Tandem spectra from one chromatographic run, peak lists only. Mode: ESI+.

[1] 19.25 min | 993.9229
{"masses": [345.2421, 390.3975, 441.2966, 442.3047, 443.3004, 457.2888, 546.8253, 575.4625, 576.4681, 577.4862], "heights": [7, 9, 100, 22, 9, 10, 7, 31, 12, 10]}

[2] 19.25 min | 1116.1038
{"masses": [173.0374, 257.0910, 299.2628, 561.1161, 563.4620, 564.4639, 565.4590, 575.4619, 576.4681, 577.4664], "heights": [8, 8, 15, 8, 68, 22, 22, 100, 49, 19]}

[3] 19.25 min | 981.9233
{"masses": [124.8280, 441.2956, 442.2983, 443.3010, 467.1033, 560.5219, 563.4633, 564.4690, 978.6677, 979.8378], "heights": [11, 100, 31, 12, 11, 13, 43, 12, 9, 11]}

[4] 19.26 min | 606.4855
{"masses": [173.0783, 457.2941, 553.0660, 603.4009, 603.4283, 603.9144, 604.2865, 604.4159, 604.8981, 606.4777], "heights": [92, 31, 28, 47, 60, 74, 30, 100, 29, 35]}

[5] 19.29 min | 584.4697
{"masses": [221.1466, 265.1696, 462.8361, 513.3254, 564.3882, 573.3702, 581.3840, 581.8976, 582.3235, 582.3978], "heights": [58, 70, 57, 59, 62, 91, 58, 72, 63, 100]}

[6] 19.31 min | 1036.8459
{"masses": [227.1763, 313.1414, 328.1826, 342.2003, 441.2688, 459.2799, 483.3326, 676.4269, 685.4509, 937.6122], "heights": [66, 44, 42, 68, 40, 79, 76, 45, 100, 39]}

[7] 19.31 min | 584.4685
{"masses": [298.3133, 361.8634, 436.1133, 504.0247, 520.4741, 547.5185, 573.8940, 581.9033, 582.3931, 582.9123], "heights": [34, 42, 35, 38, 33, 40, 100, 60, 43, 46]}

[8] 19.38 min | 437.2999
{"masses": [301.2914, 339.3451, 340.3469, 356.7752, 357.3553, 358.3570, 359.3587, 375.2863, 409.6909, 437.2935], "heights": [56, 47, 73, 44, 100, 95, 61, 67, 48, 78]}

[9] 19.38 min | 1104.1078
{"masses": [261.1313, 559.5184, 560.5487, 563.2881, 563.4628, 564.4672, 565.4738, 685.4267, 1101.6680, 1101.7479], "heights": [4, 8, 5, 4, 100, 32, 13, 5, 6, 12]}

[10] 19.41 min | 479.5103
{"masses": [321.3273, 343.2197, 421.3564, 422.3635, 441.2953, 442.3020, 461.4315, 462.4353, 463.4225, 477.2501], "heights": [80, 20, 22, 48, 93, 44, 100, 61, 18, 26]}

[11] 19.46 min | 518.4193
{"masses": [282.2895, 319.1413, 335.3045, 359.1580, 448.3803, 477.3165, 477.3469, 515.3548, 515.8670, 516.3630], "heights": [29, 33, 28, 30, 38, 40, 30, 71, 29, 100]}

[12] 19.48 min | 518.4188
{"masses": [173.0802, 242.1569, 254.8304, 287.1655, 298.1690, 512.6761, 515.3512, 515.3939, 516.3490, 516.4194], "heights": [38, 41, 48, 40, 50, 40, 64, 75, 100, 71]}

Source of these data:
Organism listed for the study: Microbial and fungal isolates from lichen
Acquired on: maXis
Material: agar culture extract
Data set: Lichen isolates
Repository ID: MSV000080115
